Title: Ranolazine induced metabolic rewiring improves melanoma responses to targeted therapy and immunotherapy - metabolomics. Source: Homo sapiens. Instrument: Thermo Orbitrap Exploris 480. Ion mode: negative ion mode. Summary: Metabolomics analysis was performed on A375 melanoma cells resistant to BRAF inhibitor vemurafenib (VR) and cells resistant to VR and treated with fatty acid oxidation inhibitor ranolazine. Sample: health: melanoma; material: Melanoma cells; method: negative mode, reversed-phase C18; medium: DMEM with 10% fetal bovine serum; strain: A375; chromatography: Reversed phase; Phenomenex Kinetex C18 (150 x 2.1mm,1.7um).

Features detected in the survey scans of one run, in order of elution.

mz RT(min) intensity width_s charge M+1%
276.875 3.82 4.3e5 1 - -
272.883 3.82 3.0e5 1 - -
106.041 3.82 2.3e5 1 - -
176.949 3.82 2.2e5 2 - -
274.879 3.82 2.1e5 1 - -
200.893 3.82 1.8e5 1 - -
174.954 3.82 1.1e5 2 - -
197.901 3.82 1.1e5 2 - -
242.176 3.82 7.2e4 2 - -
210.930 3.82 6.1e4 1 - -
171.958 3.82 2.3e5 5 - -
514.673 3.82 1.9e5 2 2 37
119.035 3.82 1.5e5 24 - -
125.900 3.82 1.3e5 4 - -
501.665 3.82 1.2e5 2 2 39
127.040 3.82 1.2e5 4 - -
147.947 3.82 1.2e5 5 - -
277.874 3.82 8.7e4 1 - -
525.665 3.82 8.0e4 2 2 57
162.931 3.82 6.6e4 2 - -
212.926 3.82 6.4e4 1 - -
354.852 3.82 6.1e4 1 - -
178.945 3.82 6.0e4 3 - -
114.936 3.82 5.4e5 9 - -
123.902 3.82 4.0e5 4 - -
116.934 3.82 2.2e5 4 - -
98.972 3.82 2.0e5 4 - -
103.004 3.82 1.4e5 10 - -
125.899 3.82 1.1e5 4 - -
129.019 3.82 1.1e5 18 - -
238.912 3.82 1.1e5 2 - -
275.054 3.82 1.0e5 4 - -
236.916 3.82 9.1e4 2 - -
156.997 3.82 7.4e4 2 - -
165.019 3.82 6.6e4 9 - -
285.207 3.82 5.7e4 2 - -
96.976 3.83 1.2e5 3 - -
213.150 3.83 8.3e4 2 - -
311.169 3.83 5.8e4 3 - -
130.931 3.83 6.4e4 8 - -
143.108 3.84 2.0e5 31 - -
88.988 3.84 1.6e5 11 - -
96.970 3.84 5.4e5 2 - -
328.984 3.84 6.0e4 10 - -
205.072 3.84 5.5e4 8 - -
304.940 3.86 5.1e4 13 - -
136.892 3.87 4.0e5 10 - -
173.046 3.87 3.0e5 17 1 9
132.900 3.87 5.7e4 9 - -
174.947 3.87 5.5e4 16 - -
171.139 3.87 2.5e5 10 - -
78.959 3.87 1.3e5 17 - -
222.937 3.90 5.2e4 15 - -
114.934 3.90 1.9e5 21 - -
135.895 3.91 1.2e5 10 - -
178.973 3.91 1.0e5 22 - -
282.958 3.91 9.2e4 13 - -
127.040 3.92 8.0e4 3 - -
195.906 3.94 4.9e5 15 - -
417.156 3.94 1.4e5 26 - -
118.927 3.94 1.0e5 20 - -
176.895 3.94 8.4e4 18 - -
220.914 3.94 8.4e4 19 - -
85.030 3.94 8.1e4 10 - -
176.936 3.94 5.2e4 15 - -
94.981 3.95 4.7e5 8 - -
101.024 3.95 3.2e5 15 - -
117.929 3.95 4.0e5 11 - -
196.910 3.95 5.2e4 14 - -
256.846 3.96 5.1e4 12 - -
272.883 3.96 4.0e5 19 - -
273.883 3.96 8.7e4 19 - -
116.934 3.97 9.3e4 4 - -
96.970 3.98 6.5e5 10 - -
161.100 3.98 7.6e4 13 - -
94.981 3.99 5.1e5 2 - -
216.854 3.99 9.1e4 12 - -
101.024 4.00 3.0e5 2 - -
127.040 4.00 9.1e4 7 - -
117.929 4.01 3.7e5 9 - -
96.960 4.02 1.6e5 21 - -
192.911 4.04 1.8e5 23 - -
101.024 4.05 3.2e5 2 - -
116.934 4.05 5.8e4 3 - -
127.040 4.06 7.6e4 1 - -
94.981 4.07 5.2e5 5 - -
115.051 4.07 2.2e5 14 - -
113.024 4.08 9.5e4 22 - -
101.024 4.08 3.3e5 2 1 6
85.029 4.09 7.7e4 2 - -
99.006 4.13 5.1e5 10 1 3
94.981 4.13 4.2e5 14 - -
113.024 4.13 8.7e4 5 - -
85.029 4.13 7.4e4 3 - -
143.991 4.13 6.0e4 14 - -
188.939 4.13 5.8e4 9 - -
368.977 4.13 5.4e4 8 - -
100.986 4.13 1.3e5 22 - -
227.398 4.13 5.4e4 2 - -
204.971 4.14 3.2e5 8 - -
246.981 4.14 2.1e5 9 - -
286.974 4.14 1.5e5 9 - -
232.966 4.14 1.1e5 8 - -
228.932 4.14 1.1e5 8 - -
458.910 4.14 8.1e4 6 - -
223.020 4.14 7.8e4 6 - -
182.989 4.14 7.0e4 9 - -
416.899 4.14 6.3e4 7 - -
474.941 4.14 5.3e4 6 - -
181.009 4.14 2.7e5 8 - -
112.986 4.14 1.9e5 13 - -
270.942 4.14 1.6e5 10 - -
176.984 4.14 1.5e5 11 - -
310.935 4.14 1.3e5 8 - -
376.907 4.14 8.6e4 7 - -
392.938 4.14 8.3e4 7 - -
328.984 4.14 6.7e4 8 - -
190.955 4.14 6.6e4 6 - -
84.991 4.14 1.8e5 10 - -
166.994 4.14 1.3e5 9 - -
352.946 4.14 1.2e5 9 - -
272.958 4.14 5.7e4 9 - -
96.970 4.15 4.2e5 9 - -
156.895 4.15 2.6e5 11 - -
162.960 4.15 1.2e5 9 - -
434.949 4.16 5.8e4 8 - -
156.991 4.16 5.7e4 10 - -
227.400 4.16 5.8e4 5 - -
162.893 4.17 4.4e5 11 - -
117.929 4.17 2.5e5 4 - -
68.014 4.18 2.2e5 5 - -
85.029 4.18 8.4e4 5 - -
97.041 4.19 1.6e5 11 - -
113.024 4.21 9.6e4 4 - -
162.893 4.22 4.6e5 8 - -
106.041 4.22 4.3e5 11 - -
156.895 4.22 2.6e5 2 - -
91.030 4.22 1.1e5 9 - -
121.030 4.23 2.3e5 33 - -
160.893 4.23 3.2e5 15 - -
117.929 4.23 2.2e5 16 - -
158.893 4.23 1.7e5 24 - -
68.014 4.25 2.8e5 4 - -
113.024 4.25 8.2e4 5 - -
129.019 4.26 7.6e4 16 - -
129.056 4.27 1.9e5 4 - -
164.896 4.28 2.2e5 38 - -
99.020 4.28 1.0e5 13 - -
161.894 4.29 1.8e5 18 - -
159.894 4.29 3.0e5 18 - -
86.025 4.30 1.7e5 17 - -
160.893 4.30 3.2e5 1 - -
156.895 4.30 2.7e5 9 - -
127.040 4.30 7.8e4 4 - -
129.056 4.31 1.9e5 1 - -
159.894 4.31 2.9e5 27 - -
237.871 4.31 1.6e5 47 - -
160.893 4.32 3.1e5 21 - -
97.041 4.33 2.0e5 9 1 5
129.056 4.33 1.9e5 1 - -
161.894 4.33 1.7e5 3 - -
91.030 4.33 1.0e5 9 - -
87.009 4.36 2.0e5 6 - -
242.873 4.36 9.9e4 42 - -
94.981 4.37 3.9e5 4 - -
68.014 4.37 3.0e5 10 - -
162.893 4.38 4.3e5 3 - -
74.025 4.38 3.0e5 30 - -
97.041 4.38 2.2e5 3 - -
75.009 4.38 2.2e5 12 - -
113.024 4.38 1.1e5 6 - -
127.040 4.38 7.5e4 2 - -
86.025 4.39 2.0e5 6 - -
136.052 4.39 7.1e4 48 - -
134.895 4.40 2.5e5 7 - -
96.960 4.40 1.3e5 8 - -
127.040 4.40 8.3e4 2 - -
97.041 4.41 2.0e5 4 - -
121.030 4.41 2.2e5 2 - -
143.108 4.41 1.7e5 2 - -
86.025 4.43 2.0e5 2 - -
121.030 4.44 2.2e5 3 - -
91.030 4.44 8.3e4 6 - -
129.056 4.45 1.9e5 6 - -
86.025 4.46 2.0e5 3 - -
98.025 4.47 2.5e5 21 - -
97.041 4.47 2.1e5 3 - -
74.025 4.47 3.1e5 8 - -
127.040 4.48 7.7e4 2 - -
121.030 4.49 2.3e5 2 - -
94.981 4.49 3.5e5 5 - -
161.046 4.50 1.7e5 22 - -
87.009 4.51 2.1e5 5 - -
94.981 4.51 3.4e5 4 - -
68.014 4.51 3.3e5 28 - -
113.036 4.51 1.3e5 18 - -
113.024 4.51 1.0e5 28 - -
115.040 4.52 2.2e5 6 - -
143.108 4.52 1.8e5 5 - -
127.040 4.53 7.3e4 4 - -
